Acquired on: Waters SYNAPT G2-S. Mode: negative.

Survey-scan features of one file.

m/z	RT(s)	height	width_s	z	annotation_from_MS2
215.092	156	4.4e3	46	-
570.125	156	4.4e3	20	-
179.071	156	2.9e3	25	-
435.090	156	1.6e3	29	-
387.165	160	1.2e5	17	-
201.113	160	4.0e4	17	-
343.139	160	1.1e4	17	-
199.097	160	8.8e3	17	-
193.035	160	8.4e3	20	-
130.087	160	8.3e3	17	-
455.153	160	8.0e3	13	-
341.123	160	4.2e3	20	-
441.139	160	2.7e3	17	-
225.113	160	2.4e3	20	-
229.018	160	2.1e3	29	-
245.139	160	1.7e3	20	-
205.050	160	1.7e3	17	-
203.002	165	3.6e5	13	-	C7H7O5S-
345.155	165	1.8e5	17	1
350.087	165	6.1e4	17	-
123.045	165	3.8e4	22	-
469.132	165	6.9e3	17	-
403.159	165	6.1e3	50	-
447.222	165	5.7e3	17	-
349.149	165	4.0e3	24	-
157.087	165	4.0e3	29	-
372.069	165	3.1e3	17	-
331.102	165	2.5e3	29	-
183.066	165	2.3e3	41	-
331.121	168	4.5e4	13	-
245.012	168	1.6e4	20	-
165.055	168	6.6e3	17	-
329.032	168	4.9e3	17	-
363.128	168	3.9e3	17	-
254.994	168	2.1e3	24	-
187.007	173	5.9e6	15	1	C7H7O4S-
107.050	173	5.1e5	15	1
397.002	173	3.0e5	12	-
427.195	173	1.4e4	15	1
192.066	173	2.4e3	17	-
273.007	177	2.8e4	12	1	C10H9O7S-
495.222	177	2.1e4	24	-
193.050	177	8.1e3	12	-
173.082	177	3.4e3	17	-
203.001	180	5.6e4	12	-	C7H7O5S-
150.056	180	1.1e4	20	-
123.045	180	8.2e3	15	-
195.066	180	5.6e3	15	-
217.017	180	5.0e3	20	-
218.996	180	4.9e3	20	-
465.195	180	2.4e3	25	-
145.062	185	1.1e5	17	-
403.195	185	1.6e4	17	1
383.097	185	1.0e4	13	-
447.222	185	8.9e3	17	1
401.142	185	6.9e3	33	-
429.211	185	5.2e3	25	1
343.139	185	4.3e3	20	-
343.048	185	2.4e3	20	-
185.082	188	5.1e4	17	-	C9H13O4-
283.028	188	3.1e4	12	-
207.064	188	2.4e4	20	-	C9H12NaO4-
375.128	188	1.3e4	21	1
459.149	188	1.2e4	24	-
401.180	188	1.0e4	17	-
203.071	188	6.5e3	12	-
431.227	188	6.3e3	17	-
171.102	188	5.3e3	17	-
237.074	188	5.0e3	17	-
397.111	188	4.7e3	25	1
481.131	188	3.4e3	48	-
439.122	188	2.8e3	17	-
497.237	193	1.3e4	21	-
239.090	193	8.5e3	33	-
437.108	193	5.9e3	17	-
178.051	193	3.8e3	37	-
349.149	193	2.8e3	20	-
397.150	193	2.8e3	21	-
219.123	193	2.8e3	17	-
299.161	193	2.5e3	25	-
303.054	193	2.2e3	25	-
299.022	193	2.1e3	21	-
263.103	193	1.9e3	37	-
289.037	193	1.9e3	20	-
264.087	197	2.4e4	40	-
212.002	197	7.7e3	13	-
359.134	197	6.6e3	28	1
273.044	197	4.6e3	28	-
241.107	197	3.6e3	17	-
393.118	197	2.1e3	25	-
333.137	197	2.1e3	45	-
381.117	197	2.0e3	20	-
445.170	197	1.7e3	52	-
267.135	201	2.0e4	12	-
439.161	201	1.7e4	15	1
285.134	201	2.0e3	28	-
201.113	201	2.0e3	20	-
297.043	201	1.9e3	20	-
259.028	201	1.6e3	45	-
441.176	201	1.6e3	37	-
363.166	205	1.1e4	20	-
393.065	205	3.2e3	20	-
275.023	205	2.9e3	20	-
333.065	205	2.7e3	20	-
195.066	205	2.2e3	17	-
449.203	208	8.2e3	15	1
403.160	208	4.7e3	24	1
447.223	208	3.6e3	35	-
313.038	208	2.4e3	57	-
471.184	208	2.2e3	28	-
407.192	208	1.7e3	24	-
135.046	213	8.0e3	17	-
385.186	213	5.6e3	25	-
425.180	213	2.7e3	17	-
385.149	213	2.0e3	28	-
269.139	213	1.9e3	20	-
275.051	213	1.6e3	21	-
197.082	217	4.5e4	13	-
219.064	217	3.0e4	13	-
153.092	217	1.4e4	17	-
229.018	217	7.7e3	20	-
287.052	217	2.9e3	28	-
146.062	217	2.5e3	17	-
347.171	217	2.1e3	12	-
183.103	217	2.1e3	17	-
179.072	217	1.8e3	20	-
387.201	221	1.8e4	17	-
273.007	221	8.2e3	17	-	C10H9O7S-
243.124	221	8.1e3	13	-
383.097	221	6.0e3	21	-
207.064	221	5.5e3	25	-
265.105	221	3.1e3	13	-
455.189	221	2.8e3	21	-
361.150	225	3.9e4	17	1
313.092	225	1.8e4	28	1
383.132	225	1.2e4	17	1
335.074	225	7.4e3	28	-
367.102	225	4.2e3	20	-
193.051	225	3.4e3	17	-
343.139	225	3.4e3	17	1
231.124	225	3.0e3	15	-
381.118	225	2.5e3	28	-
325.092	230	3.5e4	20	-
393.078	230	1.2e4	15	-
144.045	230	6.0e3	20	-
383.170	230	4.0e3	16	-
386.171	230	1.8e3	12	-
459.148	233	1.1e4	25	1	C20H27O12-
481.130	233	6.0e3	25	1
263.090	233	2.0e3	40	-
377.143	233	1.7e3	20	-
229.017	237	1.6e4	12	-
359.133	237	6.3e3	15	-
245.139	237	4.9e3	12	-
427.120	237	4.7e3	15	-
183.102	237	3.9e3	15	1
399.164	237	3.1e3	28	-
247.154	237	2.2e3	36	-
267.121	237	2.0e3	23	-
389.216	237	2.0e3	12	-
473.127	237	1.9e3	15	-
453.138	237	1.6e3	23	1
217.017	241	7.5e4	13	-	C8H9O5S-
425.143	241	4.9e4	20	-
273.043	241	2.1e4	16	-
457.133	241	5.4e3	16	1
241.107	241	3.5e3	40	-
193.035	241	3.3e3	45	-
479.114	241	2.5e3	20	1
193.086	241	2.1e3	16	-
341.031	245	5.2e3	20	-
401.179	245	3.7e3	12	-
373.149	245	2.8e3	20	1
242.996	250	2.0e3	25	-
287.149	250	1.6e3	45	-
355.047	253	7.2e3	25	-
447.184	253	4.8e3	16	-
396.110	253	4.4e3	20	1
437.107	253	3.7e3	32	-
265.106	253	3.3e3	16	-
375.165	253	2.7e3	16	-
532.146	253	2.1e3	20	-
187.097	258	1.4e5	15	-	C9H15O4-
209.079	258	6.2e4	15	-
125.097	258	2.5e4	15	-
277.066	258	5.8e3	15	-
169.086	258	3.4e3	25	-
257.102	258	2.5e3	16	-
386.146	258	2.2e3	12	-
259.027	261	6.8e3	16	-
427.195	261	2.7e3	25	-
433.206	261	2.3e3	25	-
399.127	261	2.1e3	25	1
425.142	261	2.0e3	12	-
527.247	265	2.1e4	16	-
565.224	265	6.0e3	20	-
112.986	265	2.4e3	60	-
373.148	265	2.0e3	15	-
495.220	270	1.2e5	13	-
319.190	270	1.5e4	32	1
243.123	270	8.6e3	17	-
449.200	270	4.9e3	23	1
225.112	270	1.7e3	17	-
345.154	273	8.7e5	12	1	C16H25O8-
269.150	273	5.4e5	17	1
691.314	273	3.9e4	23	1
337.136	273	1.8e4	17	-
368.078	273	9.8e3	17	-
361.149	273	9.7e3	17	1
145.061	273	8.6e3	17	-
127.051	273	5.6e3	21	-
385.184	273	4.1e3	17	-
715.301	273	4.1e3	23	-
411.201	273	2.6e3	28	1
405.122	273	2.2e3	17	-
389.143	273	1.8e3	36	-
405.175	278	1.1e5	21	1
413.141	278	5.3e4	12	1
427.156	278	1.7e4	17	-
485.164	278	1.2e4	21	-
481.127	278	5.9e3	12	-
231.032	278	5.5e3	17	-
549.114	278	3.5e3	12	-
385.147	278	2.3e3	28	-
445.206	278	2.2e3	17	1
495.144	278	1.9e3	36	-
349.200	278	1.9e3	32	-
201.022	281	1.2e4	20	-	C8H9O4S-
273.043	281	1.0e4	12	-	C11H13O6S-
425.143	281	4.0e3	28	-
347.169	281	4.0e3	33	-
199.097	281	3.8e3	13	-
407.124	281	2.9e3	17	-
217.017	286	5.3e3	15	-	C8H9O5S-
273.170	286	1.9e3	28	-
363.165	286	1.8e3	20	-
267.122	290	2.7e3	20	-
345.155	293	6.7e5	12	1	C16H25O8-
413.142	293	6.3e4	12	1
389.090	293	5.0e4	12	-
481.129	293	8.7e3	12	-
549.116	293	4.1e3	12	-
509.237	293	4.0e3	12	-
429.107	293	3.1e3	41	-
617.103	293	2.5e3	36	-
329.070	298	5.7e3	16	-
283.118	301	2.4e3	25	-
355.102	301	2.2e3	20	-
425.180	306	7.6e3	13	1
185.118	306	2.3e3	16	-
433.205	306	2.0e3	13	-
263.005	306	1.8e3	21	-
345.155	310	8.2e4	16	1
243.123	310	3.0e4	16	1
265.105	310	1.5e4	16	-	C12H18NaO5-
199.134	310	1.1e4	12	-
413.142	310	1.1e4	16	-
477.102	310	1.0e4	28	1
455.153	310	3.2e3	16	-
333.092	310	1.9e3	20	-
263.128	314	4.4e3	15	-
443.173	314	4.0e3	12	-
499.083	314	3.3e3	32	-
421.112	314	2.7e3	12	-
413.162	318	5.8e3	12	1
174.956	318	3.7e3	84	-
239.903	318	1.7e3	80	-
471.222	318	1.7e3	12	-
112.985	326	3.0e3	84	-
273.169	329	5.4e3	16	-
405.175	329	3.2e3	16	-
409.185	329	3.2e3	21	-
248.960	329	1.9e3	44	-
473.143	334	5.9e4	13	1
495.125	334	1.2e4	13	-
199.097	334	1.1e4	16	1
221.079	334	5.7e3	20	1	C10H14NaO4-
541.263	334	3.0e3	16	-
445.188	334	2.6e3	21	-
155.107	334	2.4e3	36	-
185.118	334	2.3e3	21	-
145.931	334	2.1e3	198	1
439.159	338	2.2e5	16	1	C21H27O10-
461.141	338	5.1e4	16	1
451.122	338	2.0e3	28	-
385.168	338	1.7e3	28	-
377.180	342	3.9e3	15	-
449.201	342	3.9e3	15	-
385.110	342	2.2e3	36	-
317.123	346	4.8e3	20	-
385.149	346	2.9e3	57	-
401.144	346	1.8e3	25	1
347.170	349	4.3e4	15	-
213.022	349	6.5e3	25	-
385.184	349	6.3e3	28	-
415.157	349	6.0e3	24	-
383.169	349	3.0e3	12	-
455.152	349	1.9e3	12	-
283.118	354	1.8e4	21	-	C14H19O6-
198.113	354	1.4e4	13	-
145.062	354	6.9e3	33	-
409.147	354	2.2e3	40	-
287.149	354	2.0e3	25	-
199.097	358	2.4e4	25	-
345.154	358	5.5e3	32	-
243.124	358	5.4e3	20	-
365.067	358	3.5e3	28	-
396.110	358	2.5e3	20	-
265.106	358	1.8e3	37	-
449.201	358	1.8e3	17	-
541.263	362	3.3e5	17	1
495.221	362	2.3e5	17	1
517.203	362	4.2e4	25	-
609.250	362	2.1e4	24	-
439.159	362	1.3e4	13	1
445.206	362	9.4e3	17	1
281.102	362	7.3e3	32	-
427.159	362	5.9e3	25	-
407.191	362	4.4e3	25	-
579.239	362	4.2e3	28	-
421.113	362	3.9e3	17	-
453.138	362	2.8e3	28	-
477.212	362	2.3e3	57	-
449.143	362	2.2e3	25	-
259.154	362	2.0e3	20	-
443.190	362	1.9e3	24	-
473.237	362	1.7e3	25	-
507.146	362	1.7e3	17	-
453.175	366	2.8e4	12	1
475.156	366	6.8e3	28	-
331.116	366	3.6e3	33	-
385.110	366	2.2e3	17	-
336.148	366	1.9e3	17	-
387.201	371	2.1e4	15	-
477.232	371	1.8e4	20	1
464.300	371	1.5e4	24	-
431.191	371	1.5e4	15	1
383.152	371	9.7e3	15	1
537.232	371	9.4e3	20	1
167.108	371	9.2e3	20	-
377.180	371	7.4e3	12	-
363.165	371	6.8e3	24	-
499.214	371	4.6e3	20	-
532.287	371	2.4e3	28	-
403.159	371	2.0e3	33	-
539.248	374	3.7e5	17	1
462.176	374	2.3e4	20	-
201.113	374	2.2e4	15	-	C10H17O4-
607.234	374	1.5e4	15	-
505.264	374	1.5e4	17	-
527.283	374	1.1e4	12	1
223.096	374	7.6e3	20	-
179.108	374	4.7e3	20	-
577.224	374	4.4e3	20	-
447.221	374	4.1e3	20	1
246.075	374	3.8e3	29	2
221.081	374	2.9e3	32	-
431.226	374	2.6e3	37	-
361.150	374	2.6e3	29	-
213.113	378	6.6e4	17	-	C11H17O4-
385.168	378	1.9e4	15	1
235.095	378	1.7e4	20	-
327.144	378	1.5e4	15	1
425.180	378	1.0e4	15	1
267.123	378	6.3e3	15	-
503.248	378	5.7e3	15	-
411.201	378	4.5e3	74	1
548.306	378	3.4e3	15	-
459.149	378	3.0e3	20	-
525.232	378	2.4e3	25	-
303.083	378	2.1e3	32	-
411.163	378	2.1e3	45	1
447.163	378	2.0e3	20	-
395.131	378	2.0e3	15	-
289.106	378	1.7e3	24	-
387.164	383	1.0e5	17	1
433.206	383	8.3e4	12	1
455.188	383	1.5e4	12	1
273.170	383	1.1e4	17	1
453.174	383	1.0e4	17	1
455.151	383	7.7e3	32	-
169.123	383	4.9e3	22	-
483.257	383	3.4e3	29	-
593.255	383	3.0e3	36	1
281.139	383	2.1e3	36	-
347.171	383	1.7e3	12	-
352.085	386	2.0e5	12	1	C16H18NO6S-
481.242	386	1.3e5	22	1	C25H37O9-
511.252	386	4.5e4	17	1
272.128	386	3.8e4	20	1
437.180	386	1.5e4	17	-
257.139	386	1.1e4	13	-
549.229	386	9.9e3	17	-
341.123	386	9.2e3	25	1
335.221	386	6.5e3	29	-
165.092	386	5.8e3	24	-
579.240	386	5.3e3	17	-
523.252	386	4.7e3	29	1
487.253	386	4.3e3	37	-
145.062	386	3.8e3	41	-
